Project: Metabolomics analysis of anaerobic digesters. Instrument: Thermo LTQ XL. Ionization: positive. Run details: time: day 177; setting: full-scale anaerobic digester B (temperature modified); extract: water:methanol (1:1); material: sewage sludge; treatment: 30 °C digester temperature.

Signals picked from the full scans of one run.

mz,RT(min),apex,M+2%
130.158,18.05,1.4e5,-
81.987,18.07,3.6e4,-
118.086,18.07,1.9e4,-
98.975,18.07,1.7e4,-
181.028,18.08,3.7e5,-
146.093,18.08,2.4e4,-
326.066,18.08,1.6e4,-
194.627,18.08,8.7e3,-
140.001,18.10,3.5e5,-
220.020,18.10,1.3e4,-
261.130,18.10,8.1e3,-
207.158,18.10,7.9e3,-
192.141,18.11,5.5e4,-
391.224,18.11,8.9e3,-
200.019,18.12,2.4e4,-
286.108,18.12,1.9e4,-
164.140,18.12,1.3e4,-
81.044,18.12,8.9e3,-
268.097,18.14,2.0e4,-
241.529,18.14,9.9e3,-
287.116,18.15,9.8e4,-
200.027,18.15,2.3e4,-
306.263,18.15,1.5e4,-
298.994,18.15,1.4e4,-
146.099,18.15,1.0e4,-
109.076,18.15,7.9e3,-
325.072,18.17,1.7e4,-
155.154,18.17,1.2e4,-
200.042,18.17,9.6e3,-
165.109,18.18,2.3e5,-
118.086,18.18,3.2e4,-
164.098,18.18,1.4e4,-
237.978,18.18,1.2e4,-
183.975,18.18,1.0e4,-
140.001,18.20,3.6e5,-
81.987,18.20,3.0e4,-
546.398,18.20,1.1e4,-
464.306,18.20,8.0e3,-
286.118,18.23,2.4e4,-
414.953,18.24,1.6e4,-
158.986,18.24,1.3e4,-
82.970,18.24,1.3e4,-
105.042,18.24,1.1e4,-
180.994,18.24,1.1e4,-
212.086,18.24,9.6e3,-
420.280,18.24,7.6e3,-
140.001,18.26,3.1e5,-
164.103,18.27,3.6e4,-
302.305,18.27,1.1e4,-
200.014,18.27,9.6e3,-
289.112,18.27,9.5e3,-
200.031,18.27,9.2e3,-
140.001,18.30,3.8e5,-
74.096,18.30,1.2e5,-
287.116,18.30,1.0e5,-
112.895,18.30,2.1e4,-
325.071,18.30,1.7e4,-
81.987,18.32,3.6e4,-
69.044,18.32,8.1e3,-
164.106,18.33,8.1e4,-
286.108,18.33,2.3e4,-
474.974,18.33,8.3e3,-
435.251,18.35,1.6e4,-
167.110,18.35,9.0e3,-
398.002,18.35,8.4e3,-
136.939,18.36,1.0e5,-
59.059,18.36,3.1e4,-
150.094,18.36,1.3e4,-
288.117,18.36,1.3e4,-
199.180,18.36,9.3e3,-
298.994,18.38,8.0e3,-
198.950,18.39,1.2e4,-
181.978,18.39,9.5e3,-
140.001,18.42,3.3e5,-
77.070,18.42,1.5e4,-
217.104,18.44,8.0e3,-
325.071,18.45,1.4e4,-
158.981,18.45,8.3e3,-
222.004,18.47,1.9e4,-
118.086,18.47,1.7e4,-
104.992,18.47,1.6e4,-
164.140,18.47,1.1e4,-
261.130,18.50,8.5e3,-
193.143,18.50,8.1e3,-
164.107,18.51,7.0e4,-
377.006,18.51,1.1e4,-
64.015,18.53,4.3e5,-
139.991,18.53,8.9e3,-
112.895,18.54,2.7e4,-
96.921,18.54,1.3e4,-
207.159,18.54,8.4e3,-
165.109,18.56,2.2e5,-
287.116,18.56,1.0e5,-
364.091,18.57,2.2e4,-
167.963,18.57,1.5e4,-
105.042,18.57,1.5e4,-
131.162,18.57,9.6e3,-
325.072,18.59,2.1e4,-
114.091,18.60,1.9e4,-
406.202,18.60,7.7e3,-
268.102,18.62,1.9e4,-
256.938,18.62,8.5e3,-
358.367,18.65,8.5e3,-
81.987,18.66,3.6e4,-
326.066,18.66,1.7e4,-
146.094,18.66,1.5e4,-
104.992,18.66,1.1e4,-
411.321,18.66,9.2e3,-
183.047,18.69,1.8e4,-
105.042,18.69,1.7e4,-
200.019,18.69,1.4e4,-
166.113,18.69,1.3e4,-
302.305,18.69,9.3e3,-
223.005,18.71,1.2e4,-
168.122,18.72,9.9e3,-
287.116,18.74,1.0e5,-
237.978,18.75,1.3e4,-
243.287,18.75,1.1e4,-
206.992,18.78,1.4e4,-
64.015,18.80,3.8e5,-
140.001,18.80,3.2e5,-
165.109,18.80,2.4e5,-
146.093,18.80,1.9e4,-
207.159,18.80,1.1e4,-
321.130,18.80,8.1e3,-
420.279,18.80,7.9e3,-
79.990,18.80,7.6e3,-
219.036,18.80,7.6e3,-
74.096,18.81,1.3e5,-
286.106,18.81,1.4e4,-
372.346,18.81,1.1e4,-
164.121,18.81,9.6e3,-
398.001,18.81,8.0e3,-
268.097,18.84,1.9e4,-
77.071,18.84,1.9e4,-
178.125,18.85,2.7e4,-
146.980,18.87,1.8e4,-
124.086,18.87,1.1e4,-
69.044,18.87,8.7e3,-
120.966,18.88,4.0e4,-
59.061,18.88,2.1e4,-
200.026,18.88,1.6e4,-
155.153,18.88,8.8e3,-
164.114,18.90,3.7e4,-
330.336,18.90,8.6e3,-
64.015,18.93,4.0e5,-
140.001,18.93,2.9e5,-
316.001,18.93,1.2e4,-
77.071,18.94,1.4e4,-
158.986,18.94,1.0e4,-
455.350,18.94,8.1e3,-
164.107,18.96,6.9e4,-
459.350,18.96,1.0e4,-
181.978,18.96,9.1e3,-
302.305,18.97,1.2e4,-
184.045,18.97,9.3e3,-
193.142,18.97,7.9e3,-
74.096,18.99,1.2e5,-
104.106,18.99,9.9e3,-
165.109,19.00,2.5e5,-
96.921,19.00,1.0e4,-
218.996,19.02,3.4e4,-
370.295,19.02,2.0e4,-
200.026,19.02,1.3e4,-
155.154,19.02,1.2e4,-
267.172,19.02,1.1e4,-
164.124,19.02,8.9e3,-
64.015,19.03,3.9e5,-
114.091,19.06,1.5e4,-
114.091,19.08,1.0e4,-
289.112,19.08,8.7e3,-
256.973,19.09,1.8e4,-
420.279,19.09,9.0e3,-
139.990,19.09,8.8e3,-
398.002,19.09,7.5e3,-
124.095,19.11,1.2e4,-
164.106,19.12,6.0e4,-
77.071,19.12,1.7e4,-
325.072,19.12,1.3e4,-
105.042,19.14,1.7e4,-
104.992,19.14,1.3e4,-
64.015,19.15,3.8e5,-
200.018,19.15,1.4e4,-
87.091,19.15,9.3e3,-
60.045,19.15,7.7e3,-
164.112,19.17,6.2e4,-
286.106,19.17,1.5e4,-
243.287,19.17,1.0e4,-
146.094,19.18,1.9e4,-
164.100,19.18,1.8e4,-
286.107,19.20,1.4e4,-
109.075,19.20,1.1e4,-
256.939,19.20,8.5e3,-
164.140,19.21,1.1e4,-
131.162,19.21,1.1e4,-
114.892,19.21,9.2e3,-
168.122,19.21,8.7e3,-
164.103,19.23,2.3e4,-
220.021,19.23,8.1e3,-
199.001,19.24,9.1e3,-
